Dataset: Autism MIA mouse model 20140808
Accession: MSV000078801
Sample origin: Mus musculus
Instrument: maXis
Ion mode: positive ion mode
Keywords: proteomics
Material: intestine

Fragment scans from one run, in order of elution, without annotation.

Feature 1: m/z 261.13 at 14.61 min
Main peaks: 261.13
Other peaks: 172.97; 244.94; 234.96; 164.97; 236.97; 212.95; 216.94; 165.97; 237.92; 115.97; 209.18; 249.43; 245.09; 134.47; 205.56; 142.99; 122.04; 228.97; 199.91; 243.18; 196.91

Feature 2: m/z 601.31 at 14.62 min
Main peaks: 601.31; 503.78; 480.77; 524.76; 376.72; 560.10; 599.35; 452.76; 534.52; 480.35; 310.21; 578.67; 458.73; 166.00; 167.04; 538.91; 592.30; 599.26; 391.17; 483.25; 583.71; 557.86

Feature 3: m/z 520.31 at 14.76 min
Main peaks: 507.49; 480.49; 310.18; 499.00; 520.31; 498.48; 499.70; 427.90; 478.09; 168.07; 309.09; 324.98; 325.09; 481.02; 476.82; 509.52; 484.24; 489.48; 500.47; 409.68; 508.00; 433.49

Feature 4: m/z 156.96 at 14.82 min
Main peaks: 133.98; 142.99; 124.97; 107.00; 106.96; 115.97; 109.95; 144.52; 116.97; 132.09; 147.96; 127.47; 139.05; 118.00; 135.54; 97.96; 144.00; 116.47; 51.35; 110.07; 96.99; 103.17

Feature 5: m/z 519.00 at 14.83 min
Main peaks: 498.50; 507.50; 498.55; 359.29; 335.92; 339.48; 480.49; 510.00; 480.89; 510.50; 376.48; 475.34; 211.14; 418.76; 434.23; 444.61; 507.99; 129.07; 199.99; 451.48; 499.00; 182.12

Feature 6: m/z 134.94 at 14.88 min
Main peaks: 121.53; 69.73; 115.97; 119.28; 97.94; 118.93; 117.18; 134.94; 116.06; 117.06; 71.58; 116.85; 106.97
Other peaks: 102.75

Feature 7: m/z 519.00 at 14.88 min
Main peaks: 507.50; 498.49; 489.49; 205.10; 244.13; 379.91; 383.91; 480.48; 493.94; 419.69; 193.91; 215.15; 461.53; 405.01; 461.73; 427.50; 385.89; 198.14; 213.12; 519.01; 518.72; 131.12

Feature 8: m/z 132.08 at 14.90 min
Main peaks: 115.97; 132.07; 96.52; 99.03; 117.06; 108.04; 130.09; 115.06; 116.92; 90.05; 106.96; 124.97; 132.12; 125.47; 130.16; 109.82; 131.92
Other peaks: 116.47; 104.04; 117.82

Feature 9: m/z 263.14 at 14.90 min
Main peaks: 263.14; 216.95; 202.07; 181.06; 206.52; 175.09; 244.12; 214.91; 89.98; 234.02; 239.97; 241.43; 120.08; 236.89; 195.40; 245.95; 261.06; 210.08; 116.08; 132.03; 243.92; 250.08

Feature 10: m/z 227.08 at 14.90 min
Main peaks: 184.97; 209.50; 203.94; 175.41; 182.01; 192.44; 157.98; 211.97; 146.97; 187.02; 200.03; 81.48; 222.95; 191.94; 180.95; 206.94; 138.96; 166.55; 182.93; 184.05; 188.99; 156.97

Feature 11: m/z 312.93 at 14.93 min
Main peaks: 294.92; 276.91; 312.97; 156.88; 248.99; 264.07; 272.07; 102.06; 137.05; 239.48; 139.04; 278.95; 288.91; 226.58; 217.06; 127.10; 140.92; 278.92; 287.41; 155.03; 120.79; 312.82

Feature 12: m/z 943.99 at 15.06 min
Main peaks: 943.99; 944.11; 768.50; 686.53; 285.12; 773.41; 886.41; 901.37; 940.87
Other peaks: 708.17; 186.07; 778.65; 716.73; 458.08; 931.08; 829.70; 901.99; 866.65; 852.58; 869.36; 942.44; 929.61

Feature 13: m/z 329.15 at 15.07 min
Main peaks: 120.08; 300.42; 303.22; 293.42; 57.37; 182.08; 311.00; 270.91; 284.90; 138.09; 272.90; 83.22; 145.12; 293.91; 173.12; 208.50; 301.90; 235.71; 247.92; 276.92; 290.89; 196.12

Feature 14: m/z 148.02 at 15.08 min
Main peaks: 146.11; 133.96; 134.48; 121.03; 103.96; 133.98; 134.98; 124.97; 88.46; 110.03; 125.98; 106.96; 123.13; 125.47; 136.98; 77.28; 110.98; 107.02; 110.94; 126.38; 116.47; 142.98

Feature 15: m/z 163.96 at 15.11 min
Main peaks: 142.98; 133.98; 124.97; 115.97; 155.96; 106.91; 52.28; 52.54; 118.93; 128.86; 136.94; 140.56; 106.96; 144.00; 128.44; 98.96; 116.96; 113.51; 125.97; 134.47; 128.55; 139.56

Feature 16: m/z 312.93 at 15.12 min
Main peaks: 276.90; 294.92; 295.92; 213.53; 286.90; 204.88; 226.00; 83.36; 195.97; 286.95; 91.75; 264.96; 248.91; 263.89; 308.53; 133.09; 247.56; 309.42; 264.92; 253.91; 260.92; 211.32

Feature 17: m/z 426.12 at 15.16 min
Main peaks: 426.13; 206.07; 252.07; 223.10; 289.91; 120.10; 227.17; 344.13; 253.08; 423.25; 375.70; 381.51; 354.82; 188.06; 348.07; 406.17; 163.08; 173.14; 329.89; 192.04; 348.86; 136.07

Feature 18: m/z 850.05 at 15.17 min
Main peaks: 850.08; 742.24; 455.72; 425.20; 608.30; 810.04; 791.64; 808.00; 808.05; 659.83; 129.10; 428.66; 690.67; 314.15; 601.33; 648.78; 543.26; 787.70; 391.17; 635.35; 811.01; 796.69

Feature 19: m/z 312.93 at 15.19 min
Main peaks: 294.92; 276.90; 312.93; 277.91; 244.90; 295.92; 270.92; 301.42; 269.91; 290.84; 260.65; 293.92; 246.40; 277.96; 271.38; 265.25; 311.41; 186.93; 252.93; 296.87; 260.90; 299.90

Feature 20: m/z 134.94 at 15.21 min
Main peaks: 124.98; 116.93; 134.94; 115.97; 116.97; 98.09; 118.92
Other peaks: 125.17; 64.42; 99.27

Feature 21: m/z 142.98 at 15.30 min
Main peaks: 133.98; 115.97; 142.99; 97.96; 134.48; 103.95; 137.98; 133.96; 125.98; 131.03; 66.26; 124.97; 131.95; 134.00; 97.07; 121.64; 134.94; 134.36; 116.35; 143.30; 116.55
Other peaks: 116.28

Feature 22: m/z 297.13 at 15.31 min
Main peaks: 297.14; 102.10; 271.92; 270.42; 94.07; 150.06; 239.06; 150.08; 150.72; 120.55; 277.91; 239.04; 287.12; 103.05; 278.90; 135.05; 280.11; 120.08; 251.91; 295.19; 248.93; 115.05

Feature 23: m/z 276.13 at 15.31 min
Main peaks: 216.94; 234.95; 198.93; 276.14; 180.94; 205.11; 212.92; 103.31; 230.14; 237.42; 248.94; 243.63; 93.04; 198.97; 225.95; 225.05; 267.13; 252.97; 199.01; 233.49; 129.10; 256.01

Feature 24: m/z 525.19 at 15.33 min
Main peaks: 393.15; 216.09; 300.11; 268.09; 350.90; 332.86; 438.75; 444.47; 348.13; 480.98; 349.91; 217.08; 394.15; 332.11; 409.27; 507.49; 525.21; 430.87; 455.21; 490.52; 523.26; 225.83

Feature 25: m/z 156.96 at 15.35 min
Main peaks: 133.98; 106.99; 142.99; 108.48; 144.56; 108.98; 106.96; 104.99; 124.97; 70.47; 152.95; 115.96; 134.99; 107.46; 133.92; 136.48; 134.94; 134.48; 146.97; 156.97; 97.96; 138.97

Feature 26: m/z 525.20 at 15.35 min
Main peaks: 393.15; 216.09; 525.21; 258.10; 525.21; 229.09; 401.46; 184.61; 240.09; 394.15; 230.17; 501.23; 209.94; 301.11; 407.84; 498.52; 442.12; 525.27; 176.32; 361.11; 169.09; 286.56

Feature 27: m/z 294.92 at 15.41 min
Main peaks: 120.08; 295.13; 195.93; 281.61; 137.09; 217.52; 70.92; 236.91; 239.94; 218.89; 166.14; 262.92; 211.01; 251.12; 286.08; 165.79; 211.91; 166.10; 244.09; 270.41; 275.94; 255.45

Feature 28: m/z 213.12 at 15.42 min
Main peaks: 133.98; 142.98; 200.95; 125.97; 125.47; 79.24; 118.94; 115.97; 160.74; 124.97; 186.96; 134.95; 165.96; 134.40; 157.98; 134.98; 164.93; 209.96; 163.96; 163.99; 166.93; 188.49

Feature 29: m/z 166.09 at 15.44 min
Main peaks: 133.98; 142.98; 125.98; 134.98; 143.49; 106.96; 115.97; 118.94; 107.97; 97.96; 143.98; 120.95; 132.96; 142.96; 103.05; 145.48; 134.47; 45.61; 59.94; 92.13; 98.98; 148.05

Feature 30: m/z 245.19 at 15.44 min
Main peaks: 245.18; 132.11; 212.56; 207.14; 199.21; 99.05; 216.10; 198.12; 204.95; 213.94; 209.65; 138.53; 233.06; 140.01; 231.10; 214.07; 230.93; 156.97; 201.97; 189.12; 61.82; 155.98

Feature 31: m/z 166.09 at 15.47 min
Main peaks: 142.98; 133.98; 124.97; 115.97; 116.93; 125.99; 88.95; 165.98; 106.97; 66.55; 136.48; 88.42; 163.97; 97.96; 152.92; 145.05; 98.46; 96.30; 166.02; 134.94; 148.99; 163.02

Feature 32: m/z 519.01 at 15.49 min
Main peaks: 498.49; 507.49; 515.72; 465.73; 58.56; 478.91; 489.52; 519.01; 172.28; 411.68; 462.62; 515.94; 480.48; 460.24; 508.48; 517.30; 396.46; 519.23; 357.55; 430.86; 472.82; 421.04

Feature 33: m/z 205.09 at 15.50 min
Main peaks: 184.97; 205.09; 134.94; 174.98; 138.96; 163.49; 163.06; 190.00; 156.98; 168.52; 183.07; 191.94; 193.96; 174.07; 183.44; 190.95; 151.94; 193.05; 162.96; 176.04; 186.96; 124.43

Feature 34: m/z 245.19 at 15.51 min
Main peaks: 245.19; 132.11; 179.54; 203.92; 224.43; 167.04; 220.05; 245.10; 221.01; 157.02; 189.13; 224.97; 188.00; 211.94; 230.94; 239.94; 240.43; 243.05; 199.17; 178.90; 198.14; 215.02

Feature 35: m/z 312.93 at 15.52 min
Main peaks: 294.92; 276.91; 312.93; 298.37; 258.89; 296.91; 229.90; 278.93; 195.98; 209.39; 254.88; 272.40; 243.59; 252.52; 250.91; 273.96; 308.19; 235.01; 261.90; 281.43; 243.17; 250.94

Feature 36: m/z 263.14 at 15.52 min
Main peaks: 244.94; 120.08; 260.98; 171.13; 263.16; 221.56; 262.95; 222.41; 116.07; 226.94; 244.43; 198.96; 176.05; 216.08; 204.88; 251.11; 245.09; 252.08; 117.01; 161.05; 202.00; 96.04

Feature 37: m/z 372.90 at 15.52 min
Main peaks: 354.89; 336.87; 318.87; 322.40; 372.89; 371.22; 291.89; 219.02; 255.93; 272.40; 328.50; 368.88; 144.08; 341.20; 346.88; 197.24; 333.97; 177.11; 356.88; 319.86; 336.93; 344.28

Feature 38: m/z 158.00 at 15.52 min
Main peaks: 133.98; 106.96; 142.98; 143.48; 106.99; 115.96; 102.27; 61.29; 116.98; 143.98; 152.95; 97.96; 116.47; 124.97; 62.52; 140.99; 135.97; 138.95; 142.95; 143.46; 146.97; 88.95

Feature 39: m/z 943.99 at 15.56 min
Main peaks: 943.99; 652.34; 476.97; 836.18; 919.21; 755.24; 619.32; 647.67; 944.11; 459.20; 883.16; 854.33; 507.19; 692.66
Other peaks: 831.98; 793.84; 841.53; 833.99; 738.61; 81.08; 387.57; 922.00

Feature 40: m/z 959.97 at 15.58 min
Main peaks: 959.96
Other peaks: 960.20; 912.81; 500.07; 601.36; 531.28; 801.84; 439.20; 720.72; 747.04; 167.14; 858.70; 658.36; 712.88; 597.25; 626.30; 943.99; 575.75; 816.18; 960.27; 292.10; 728.08

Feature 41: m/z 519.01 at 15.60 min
Main peaks: 498.49; 508.00; 507.50; 480.49; 508.50; 518.78; 387.88; 279.13; 163.10; 489.50; 54.52; 316.70; 451.48; 519.31; 399.09; 434.66; 432.89; 511.03; 510.04; 516.58; 458.83; 517.27

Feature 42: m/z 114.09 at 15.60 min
Main peaks: 114.09; 52.51; 103.36

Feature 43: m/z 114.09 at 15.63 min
Main peaks: 114.09; 106.04; 98.06; 80.93

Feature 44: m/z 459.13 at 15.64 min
Main peaks: 208.03; 327.09; 182.06; 418.87; 422.92; 183.06; 372.90; 412.86; 46.30; 374.46; 62.87; 329.88; 388.90; 209.02; 234.02; 273.84; 344.16; 232.56; 414.55; 153.14; 263.90; 273.10

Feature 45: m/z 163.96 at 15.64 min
Main peaks: 124.97; 133.98; 121.05; 142.98; 97.95; 118.07; 127.94; 152.95; 115.97; 156.96; 161.97; 125.98; 72.58; 139.00; 115.09; 117.71; 134.93; 164.14; 62.66; 125.47; 149.03

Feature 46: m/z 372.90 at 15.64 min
Main peaks: 354.89; 336.87; 341.86; 364.49; 248.46; 333.75; 312.17; 242.15; 345.89; 290.92; 350.89; 309.95; 310.17; 346.87; 180.95; 269.91; 278.79; 367.21; 342.92; 173.14; 254.88; 267.86

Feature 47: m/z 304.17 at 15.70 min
Main peaks: 188.07; 269.92; 205.10; 159.09; 162.92; 218.91; 144.08; 100.43; 130.07; 221.08; 247.38; 302.19; 121.01; 223.61; 262.91; 269.78; 189.13; 209.58; 231.92; 161.02; 235.15; 237.62

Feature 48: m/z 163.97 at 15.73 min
Main peaks: 133.98; 124.97; 142.99; 152.95; 116.47; 160.97; 116.57; 147.45; 117.96; 163.97; 128.99; 145.95; 97.97; 118.95; 134.08; 121.94; 164.07; 92.30; 115.97; 134.97; 120.09; 97.99

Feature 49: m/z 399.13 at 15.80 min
Main peaks: 399.12; 170.98; 375.90; 328.22; 343.35; 355.69; 271.60; 171.07; 132.08; 375.50; 339.85; 264.42; 357.94; 363.95; 235.10; 220.09; 304.36; 358.37; 146.07; 362.31; 150.99; 244.97

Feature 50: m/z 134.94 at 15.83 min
Main peaks: 124.97; 115.97; 134.94; 106.97; 116.95; 113.96; 116.97; 115.94
Other peaks: 128.99; 116.92; 123.96; 50.72

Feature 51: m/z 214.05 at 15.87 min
Main peaks: 133.98; 142.98; 124.97; 214.05; 106.96; 134.48; 158.51; 125.47; 174.49; 172.97; 142.92; 166.44; 201.95; 134.98; 152.98; 164.92; 195.92; 151.99; 150.57; 165.96; 181.97; 115.97

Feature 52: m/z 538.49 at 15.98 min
Main peaks: 507.50; 498.48; 509.99; 536.83; 416.36; 352.87; 446.90; 482.38; 481.51; 427.60; 519.00; 489.48; 428.86; 519.01; 528.49; 480.98; 259.88; 510.51; 467.43; 538.32; 150.97; 370.88

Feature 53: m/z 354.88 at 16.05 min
Main peaks: 104.48; 310.62; 268.93; 291.89; 323.89; 339.29; 331.90; 266.10; 297.90; 211.24; 233.08; 212.92; 248.94; 300.41; 354.88; 288.87; 211.14; 281.13; 270.92; 276.93; 280.43; 292.90

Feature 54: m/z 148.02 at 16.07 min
Main peaks: 134.48; 133.96; 114.97; 119.49; 87.97; 89.46; 139.97; 117.46; 106.97; 105.95; 130.03; 146.12; 127.01; 126.00; 130.01; 107.79; 117.52; 139.99; 148.01; 127.53; 131.99; 148.13

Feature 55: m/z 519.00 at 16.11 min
Main peaks: 498.49; 507.49; 508.50; 432.39; 500.49; 519.24; 498.99; 415.82; 507.99; 124.03; 510.00; 359.03; 516.50; 516.75; 291.47; 432.35; 435.58; 498.68; 431.18; 489.50; 403.98; 480.98

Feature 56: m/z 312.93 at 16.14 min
Main peaks: 276.91; 258.90; 312.93; 191.63; 299.14; 296.93; 260.89; 289.90; 291.42; 145.00; 122.04; 294.92; 229.62; 277.91; 215.54; 249.90; 253.10; 287.90; 273.90; 313.16; 266.93; 276.95

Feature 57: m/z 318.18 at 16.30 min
Main peaks: 188.07; 318.18; 160.10; 205.09; 276.66; 107.04; 267.89; 297.42; 198.95; 307.90; 142.98; 180.95; 290.91; 146.94; 318.14; 145.09; 207.10; 265.95; 302.15; 186.91; 179.06; 287.93

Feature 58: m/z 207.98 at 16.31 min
Main peaks: 184.97; 166.97; 175.53; 170.98; 186.62; 189.95; 165.93; 165.98; 148.93; 174.98; 173.93; 119.44; 166.94; 140.97; 153.18; 175.96; 191.93; 171.97; 155.10; 175.12; 156.98; 151.14

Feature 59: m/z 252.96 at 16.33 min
Main peaks: 234.95; 198.93; 216.94; 252.96; 235.94; 230.93; 118.92; 241.00; 172.97; 244.96; 159.21; 226.61; 151.15; 214.92; 226.94; 139.11; 176.11; 217.94; 114.98; 210.91; 211.95; 194.89

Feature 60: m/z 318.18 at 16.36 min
Main peaks: 318.17; 198.36; 259.53; 121.10; 316.59; 77.82; 236.91; 288.61; 297.44; 229.03; 316.21; 188.06; 171.11; 269.91; 284.45; 271.95; 56.71; 112.70; 184.00; 205.10; 225.11; 298.43

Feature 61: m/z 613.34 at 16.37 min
Main peaks: 613.34; 611.62; 324.16; 318.12; 470.78; 187.10; 129.12; 305.92; 562.78; 361.88; 611.54; 201.11; 374.87; 245.10; 610.81; 189.51; 216.14; 548.69; 530.11; 547.28; 312.08; 597.79

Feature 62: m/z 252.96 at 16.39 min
Main peaks: 234.95; 216.94; 198.93; 252.96; 252.99; 235.94; 172.97; 250.43
Other peaks: 173.93; 224.43; 196.41; 211.61; 199.92; 111.10; 109.10; 69.27; 142.51; 196.36; 202.99; 146.02; 236.96; 197.54

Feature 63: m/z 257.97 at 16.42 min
Main peaks: 237.94; 190.92; 157.07; 226.57; 208.45; 240.10; 208.89; 160.91; 208.93; 216.94; 257.93; 195.55; 234.95; 248.95; 235.96; 86.34; 112.81; 133.98; 234.58; 55.76; 135.13; 142.99
